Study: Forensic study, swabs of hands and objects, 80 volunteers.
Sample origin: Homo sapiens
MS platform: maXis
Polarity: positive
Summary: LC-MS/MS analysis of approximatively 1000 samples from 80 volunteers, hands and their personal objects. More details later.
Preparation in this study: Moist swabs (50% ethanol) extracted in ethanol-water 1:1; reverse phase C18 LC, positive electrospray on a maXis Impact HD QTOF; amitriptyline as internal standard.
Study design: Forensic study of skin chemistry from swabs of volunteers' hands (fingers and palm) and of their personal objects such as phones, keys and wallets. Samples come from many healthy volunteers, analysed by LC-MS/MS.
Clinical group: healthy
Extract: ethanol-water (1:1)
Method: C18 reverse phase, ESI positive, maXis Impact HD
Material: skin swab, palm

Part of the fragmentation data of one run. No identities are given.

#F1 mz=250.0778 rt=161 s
strong (>30%): 83.0909 109.0960 111.0827 136.0781 139.0485 139.0672 140.1171 141.0882 143.1104 149.1115 156.1099 156.9979 157.0851 166.9161 166.9803 167.0471 171.0818 175.0960 177.1038 185.0372 185.1129 189.0499 201.1124 202.0890 204.1017 205.1240 206.0903 207.1046 213.1112 217.1359 221.0404 229.0922 231.1184 238.1217 241.1188 247.0850

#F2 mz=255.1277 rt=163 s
strong (>30%): 83.0438 97.0604 105.0359 108.0789 139.1071 149.0533 153.1216 166.1107 168.1358 176.0472 177.0695 184.0758 185.0399 190.0270 194.0240 195.0289 195.0860 195.1054 197.0818 209.0732 210.0359 213.0399 213.1008 219.0572 219.1383 230.7380 231.0522 232.0504 237.1456 237.1809 239.1413 240.1352 245.1017 246.0737 246.9195 249.0628

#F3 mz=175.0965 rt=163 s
strong (>30%): 129.0891 157.0842 158.0012 175.0943
medium (5-30%): 76.0374 76.9990 106.9741 106.9919 111.0785 111.1005 112.0829 116.0019 116.9729 133.9348 135.0668 138.0635 139.0767 143.0240 148.0141 152.0560 157.0105 158.0884 159.0847 166.0365 169.7922

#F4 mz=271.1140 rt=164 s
strong (>30%): 271.1133
medium (5-30%): 91.8657 95.0809 120.0663 123.0447 125.0884 127.1108 145.0878 150.0940 163.0760 167.1115 169.1194 175.0991 175.1175 177.0986 183.0955 187.0764 188.0783 193.1225 197.1098 211.1264 218.0921 225.0791 235.0673 235.1587 238.1004 240.1446 242.0924 244.0883 247.0284 247.8795 252.1101 253.1464 265.0744 267.1730 269.1424

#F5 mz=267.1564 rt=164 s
strong (>30%): 158.1259 171.0820 185.1185 188.0602 200.0540 201.0534 213.1224 231.1300 237.1137 247.0758 249.1129 267.1549
medium (5-30%): 94.0679 101.0568 123.0778 129.0591 136.0759 138.0121 149.0971 153.0430 159.0775 173.0989 180.0339 187.0804 203.0624 219.0972 223.1242 226.0994 229.0322 230.0864 243.0645 249.1770 250.1123 251.0790 254.8446 256.1410

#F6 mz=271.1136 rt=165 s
strong (>30%): 79.0534 123.0845 174.0905 176.0791 181.1025 194.0851 211.1727 231.0560 247.0309 271.1176
medium (5-30%): 95.0829 113.9599 116.1112 135.0738 137.0610 141.0719 151.0771 157.0180 167.0371 174.1325 179.1150 182.9800 195.0306 195.0973 196.1030 201.0732 210.1456 211.0052 219.1003 235.1222 239.0739 242.1049 249.1174 252.0881 254.0614 255.1208

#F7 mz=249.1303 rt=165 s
strong (>30%): 86.0948 111.0787 121.0726 129.0501 139.0674 143.0835 147.0435 153.0873 157.0932 159.0096 163.1065 167.1065 170.0747 175.0995 177.0114 181.0704 185.1186 186.0610 187.0765 190.0875 191.0782 198.0851 201.0506 203.1645 205.0816 209.0778 213.1086 213.1591 221.1250 227.1589 228.1097 229.0985 230.1136 231.1235 243.2382 246.0428

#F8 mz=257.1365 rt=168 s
strong (>30%): 257.1369
medium (5-30%): 82.0272 91.0502 99.0743 101.0568 102.0545 105.0666 117.0685 125.0262 130.9836 137.0633 152.0708 166.0674 166.1519 173.0613 178.0551 181.0437 187.9639 193.1253 199.0460 202.1288 203.0399 213.0952 215.0471 223.1025 223.1590 227.1110 229.1226 233.0480 236.0987 238.1128 238.2202 239.1416 241.1778 251.0760 254.1724

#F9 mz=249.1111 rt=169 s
strong (>30%): 159.0819 160.0842 173.0533 216.0741 249.1107
medium (5-30%): 101.0588 131.0836 132.0961 141.0860 141.1285 145.0663 146.0616 151.1196 171.0768 173.0742 179.0537 181.0596 183.8333 187.0756 189.0914 189.1130 189.1348 190.0545 190.9874 191.0671 198.0655 199.0879 203.0653 205.0849 205.1527 212.0952 215.1429 222.0910 229.0382 230.1136 231.1067

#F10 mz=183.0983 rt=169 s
strong (>30%): 93.0642 97.9701 107.0872 108.0273 113.9675 119.0447 123.0866 125.0595 125.9815 126.0396 138.0611 141.0671 141.9515 145.0519 155.0343 155.1107 159.1023 159.9676 163.0734 165.0850 167.0653 167.8318 171.0378 173.0742 180.0473 180.0766 181.0783

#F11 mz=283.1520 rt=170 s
strong (>30%): 123.0359 127.0682 133.0896 139.0298 139.0744 165.0918 167.1758 168.1127 183.1009 187.0682 191.1181 203.0681 205.1470 211.1402 216.1004 217.0746 227.0450 231.0976 247.1008 247.1273 248.0955 249.1142 249.1393 253.0800 261.0768 262.0927 265.1414 265.2593 281.1182 283.1505
medium (5-30%): 189.0829 209.0749 225.1160 246.1175 265.1751 266.1050

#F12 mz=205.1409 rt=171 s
strong (>30%): 141.0901
medium (5-30%): 74.9183 85.0668 93.0680 95.0867 97.0642 99.0805 105.0685 117.0340 123.0789 127.0727 140.8641 142.0927 142.1125 143.1191 145.0040 157.0652 157.1300 159.0746 159.1123 160.9858 169.1193 169.1633 172.0714 182.0640 183.1439 187.1008 187.1273 188.0973 195.0277 198.1466 201.0589 205.1380
weak (<5%): 112.9668 172.0297

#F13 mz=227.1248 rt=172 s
strong (>30%): 227.1271
medium (5-30%): 99.0782 105.1133 109.1001 111.0816 114.1318 127.0794 133.1147 135.0713 139.1071 141.0906 150.1036 151.1087 153.0896 166.9573 167.1063 167.1500 168.1126 173.0166 184.0623 185.1184 186.0065 191.1329 192.1539 193.0422 193.0809 208.0240 208.0584 208.1445 208.8535 209.0776 209.1117 209.1537 210.1627 211.1118 221.0346

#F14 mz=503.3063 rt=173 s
strong (>30%): 133.0849 503.3060
medium (5-30%): 86.0948 131.0859 153.0233 161.0615 163.0633 177.1118 195.0333 207.0762 221.0376 221.1397 239.0307 239.0891 241.0727 265.1602 266.1699 285.0273 289.1466 295.0616 301.0571 309.1999 315.0648 315.1601 319.1286 332.1025 335.0324 343.0999 391.1539 397.1012 415.2447 439.1843 448.1868 457.5272 462.0861 500.1907

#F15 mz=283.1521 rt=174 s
strong (>30%): 99.0446 111.0454 124.0855 129.0501 167.0833 172.0167 203.1531 204.1091 261.0565 263.1332 265.1396 267.1242 267.1711 270.0498 276.0841 281.1394 283.1512
medium (5-30%): 97.0624 119.0838 123.0447 147.1158 155.0711 159.1173 165.0850 181.0355 181.0810 189.1212 191.0362 200.9998 214.0480 221.2386 225.1111 240.1199 265.0554 266.1407 279.0117

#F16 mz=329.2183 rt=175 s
strong (>30%): 329.2190
medium (5-30%): 93.0719 94.0718 105.0677 109.1003 110.9749 111.0817 115.0896 116.0697 125.0996 139.0041 147.1038 149.0589 175.1166 181.0838 185.1212 195.1028 211.0673 234.7779 235.1039 236.0834 237.1169 237.1536 240.0369 247.1240 249.0923 253.0758 259.1090 260.1590 290.0668 295.1290 295.1880 297.1278 300.0269 313.2016 319.0719

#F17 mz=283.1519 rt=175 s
strong (>30%): 123.0394 130.1001 211.0269 247.1279 266.1653 283.1556
medium (5-30%): 109.0172 121.0442 123.0757 127.0705 127.1086 137.0540 155.9760 159.1074 162.0597 166.0750 181.0998 182.0480 182.1580 183.0902 186.0881 189.1267 205.1101 207.0906 221.1057 225.1053 225.2097 229.0895 229.1166 237.1169 237.1383 239.1292 240.1416 248.1270 267.1244 270.0630

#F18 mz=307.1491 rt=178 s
strong (>30%): 307.1479
medium (5-30%): 85.0284 100.0741 105.0666 119.0861 133.1080 137.0937 140.0562 143.0907 156.9932 157.1053 158.0661 160.0491 164.0626 168.0613 171.0302 172.0404 179.1036 181.0518 182.1420 185.1133 190.0574 218.0776 228.1038 253.0961 263.2173 265.0718 265.1366 271.0146 271.1979 277.0398 279.0851 286.0689 289.1435 305.1357 305.1656

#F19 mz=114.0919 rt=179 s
strong (>30%): 114.0909
medium (5-30%): 113.0556 113.0913
weak (<5%): 114.1319

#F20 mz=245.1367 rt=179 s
strong (>30%): 120.0816 171.1020 181.0758 211.1278 245.1383
medium (5-30%): 98.1071 101.0588 107.0852 112.0707 125.0952 130.0842 142.1150 153.0922 159.0096 168.1102 171.0743 173.1136 180.0180 183.1306 184.0895 189.1131 193.1194 194.0713 196.0870 199.1834 201.7644 204.9251 209.1353 211.1005 215.0702 226.1414 227.1193 228.2598 229.0955 230.1016 230.1378

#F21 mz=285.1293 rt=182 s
strong (>30%): 267.1633 285.1281
medium (5-30%): 84.0815 111.1148 113.0810 140.0326 141.0922 145.0520 162.0775 166.1571 169.0523 171.0276 173.1293 177.1015 184.1328 187.1137 193.1364 207.0936 211.0631 215.1256 220.0257 228.1488 229.2280 241.2458 242.1792 243.1112 244.0668 244.0917 249.1019 249.1772 252.1324 256.1221 267.1194 268.1717 270.1317 283.1245

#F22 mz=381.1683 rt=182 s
strong (>30%): 105.0299 109.0567 111.0461 115.0747 125.0943 136.1109 137.0611 139.0628 171.1030 181.0536 181.0972 182.0937 189.1021 197.0877 199.0993 207.0535 214.0773 248.9921 254.8702 262.1155 267.0920 273.1426 301.1885 307.0541 316.0645 317.1699 319.1609 326.1811 330.1422 331.7334 337.2304 357.9380 361.1668 363.1508 379.1731 379.2000

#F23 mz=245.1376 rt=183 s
strong (>30%): 107.0895 111.0421 111.0819 119.0905 120.0818 122.1008 125.0998 132.0210 139.0793 143.1099 155.0962 163.0814 166.8473 167.1170 179.1285 181.1536 183.1039 185.0107 185.1188 189.1087 189.1352 190.1289 191.0455 191.1032 201.1355 203.0855 205.0164 213.0839 214.0717 227.1272 227.1682 229.1560 236.0732
medium (5-30%): 196.0594 211.1359 213.1158

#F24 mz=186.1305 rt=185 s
strong (>30%): 75.0241 78.8874 85.0669 109.0650 125.0930 128.0675 141.0885 145.1059 145.9921 147.0991 163.0127 163.1078 164.1174 165.1491 166.0265 167.1041 176.0950 179.0007 181.1347
medium (5-30%): 81.0669 83.0476 98.9814 99.1080 123.0824 125.0663 125.9862 128.0945 135.0716 143.9958 161.9991 167.1374 168.0742 171.1316 177.9756 178.1905 181.9382

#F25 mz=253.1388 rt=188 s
strong (>30%): 253.1386
medium (5-30%): 93.0697 101.8816 106.0404 115.9974 127.0411 136.0617 139.0717 149.0992 151.0450 153.0869 159.1145 161.1016 179.1517 186.1093 193.0909 195.1190 197.1234 207.1000 208.0954 209.1089 219.1468 226.0242 226.0930 230.1854 232.0985 233.0899 235.1322 237.2173 245.0640
weak (<5%): 137.0956 192.9066

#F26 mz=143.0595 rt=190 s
strong (>30%): 83.0874 84.9577 97.9910 107.0893 122.0149 125.0925 128.9801 132.0504 137.0586
medium (5-30%): 129.8892

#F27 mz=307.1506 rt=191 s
strong (>30%): 307.1501
medium (5-30%): 84.9184 99.0783 117.0535 119.0795 133.1172 143.0693 144.0411 156.0680 161.0970 163.0786 174.9677 180.0767 181.0865 191.1057 193.0812 197.0151 204.1035 211.0775 212.0895 215.0352 215.1373 227.0571 233.0936 235.0552 241.0451 267.1179 288.1640 289.1637 289.2009 291.1955 291.8981 294.1576 305.1366 305.2210 305.2731

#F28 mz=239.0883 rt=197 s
strong (>30%): 206.1048 221.1087 239.0903
medium (5-30%): 95.0926 99.0407 109.0276 117.0169 133.0896 135.0414 151.1089 155.0761 159.0321 164.1287 167.0294 181.0837 182.0891 191.1029 193.1225 197.1155 201.0506 203.1362 203.8508 205.0787 205.1186 216.0537 216.9985 220.0989 222.1296 228.0556
weak (<5%): 128.0697

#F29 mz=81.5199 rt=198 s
strong (>30%): 79.0251
medium (5-30%): 77.7772

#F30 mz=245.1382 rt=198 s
strong (>30%): 121.1041 198.1896 209.1119 227.1257 245.1398
medium (5-30%): 85.0338 95.0460 97.0663 98.9793 99.0802 109.1002 111.1152 115.0042 117.0663 127.0817 131.0905 132.0687 135.1176 139.1212 145.1026 154.9548 163.1146 164.1057 173.1015 174.1062 183.0632 184.1703 185.1184 185.1779 186.0798 188.0401 189.1293 199.1496 204.0721 210.1205 234.0922

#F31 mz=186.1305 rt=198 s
strong (>30%): 79.8933 84.9578 99.0643 103.0569 109.0690 125.9949 127.0953 127.1153 128.0943 129.0862 141.1072 145.1029 148.1036 150.0623 161.9604 163.1137 163.1470 167.1089 169.0771 174.0589 175.0044 181.1237 186.1270
medium (5-30%): 97.0409 97.0996 108.0893 115.9612 121.0984 122.1006 125.0900 139.1095 144.0028 149.0927 164.1121 165.1131 168.0740

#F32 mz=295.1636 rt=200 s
strong (>30%): 99.0445 121.0388 121.0987 124.9927 125.0594 130.0251 133.0616 133.0691 133.0768 135.0850 135.1152 139.0479 139.1094 141.0858 149.0630 161.0740 167.8523 183.1256 183.1572 190.0818 197.0566 212.1355 218.1183 225.0960 228.1304 235.0984 237.0920 238.1033 247.0787 255.0824 271.8853 274.0102 277.1534 278.1641 278.2085 279.1408

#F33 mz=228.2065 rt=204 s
strong (>30%): 105.0335 149.0592 150.0600 183.1482 184.1677 211.0977 212.0984
medium (5-30%): 97.0997 99.0435 106.0346 110.1013 138.9667 144.1055 144.9156 147.1087 148.8740 151.0625 151.1040 153.0529 156.1375 159.0598 164.0600 170.1500 185.0618 185.0835 185.1727 189.0065 193.0204 199.1217 201.1155 209.1239 216.0684 216.1035 228.2040 228.2090

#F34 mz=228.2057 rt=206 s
strong (>30%): 105.0329 149.0587 211.0952
medium (5-30%): 75.9352 79.9253 82.9823 84.9587 91.0786 99.0431 106.0386 109.1002 111.0586 123.0756 125.0907 127.1131 131.0018 149.9333 150.0625 155.0984 157.1376 160.9935 167.0987 173.1344 181.0382 181.1105 183.1455 183.1870 183.2220 184.1677 193.1197 198.0963 209.1108 209.1619 211.1301 212.0953 228.2043

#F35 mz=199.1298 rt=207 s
strong (>30%): 107.0523 159.9773 199.1290
medium (5-30%): 100.0760 109.0629 139.1073 149.9869 150.0599 154.0554 155.0539 156.1375 162.1356 163.0710 170.1421 173.1397 175.0886 176.9718 181.1346 182.1285 183.1037 183.1495 187.0955

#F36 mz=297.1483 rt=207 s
strong (>30%): 95.0829 109.0629 114.0894 121.0398 133.0635 153.0553 155.1059 162.1229 163.0989 167.1065 171.1159 177.0538 179.1043 179.1362 183.1279 196.0898 198.0683 211.0716 212.0799 220.1461 227.0591 228.0887 236.1261 251.1101 252.1039 262.1282 267.0818 267.0905 267.2056 277.0793 277.1496 278.1536 279.1393 286.0750 287.0851 295.1668

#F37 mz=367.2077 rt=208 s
strong (>30%): 367.2130
medium (5-30%): 85.0284 95.0472 97.1036 99.0506 109.0858 143.0836 151.0317 169.0730 183.0941 193.0370 195.0141 201.1381 203.0796 211.1064 222.0794 227.1102 229.0930 241.0977 247.1137 251.1208 251.1889 253.1151 257.1157 275.1603 286.1563 294.1372 301.1092 306.2082 308.1488 308.3268 329.1389 342.6953 350.1925 351.2115 365.1953

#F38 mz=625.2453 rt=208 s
strong (>30%): 181.0483 182.0527 343.1036
medium (5-30%): 91.0559 97.0645 105.0340 128.0517 137.0611 139.0745 142.0772 145.0592 151.0430 164.0778 165.0699 169.1325 181.8631 199.0650 200.1160 243.1484 262.2475 265.1435 266.1509 269.0709 271.0964 283.1491 285.1383 307.0959 327.1511 344.1048 365.1978 433.1732 469.7435 525.2476 537.1749 607.2167 623.3605

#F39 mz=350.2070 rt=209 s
strong (>30%): 143.0933 150.1039 164.1084 178.0922 179.0884 187.0847 192.0908 202.1083 228.0167 231.0737 242.1328 243.1478 250.1464 256.1476 269.1394 272.1120 273.0934 284.1021 291.0904 293.1629 313.2048 316.1953 327.0828 332.2151 333.1579 333.2039 335.1660 341.1198 348.2227 350.2103
medium (5-30%): 111.0420 121.0355 145.0544 159.0641 193.0784 267.1017

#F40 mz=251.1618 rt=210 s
strong (>30%): 178.1079 251.1592
medium (5-30%): 82.0757 84.8744 94.0409 125.1039 127.0704 139.1142 143.1048 146.1096 149.0339 150.0744 158.0583 158.9919 163.9249 171.0741 186.1042 190.1394 192.0327 192.1649 193.1196 193.1500 198.0961 208.1216 211.9677 213.0515 216.8636 223.1053 229.0923 245.2294 247.0913
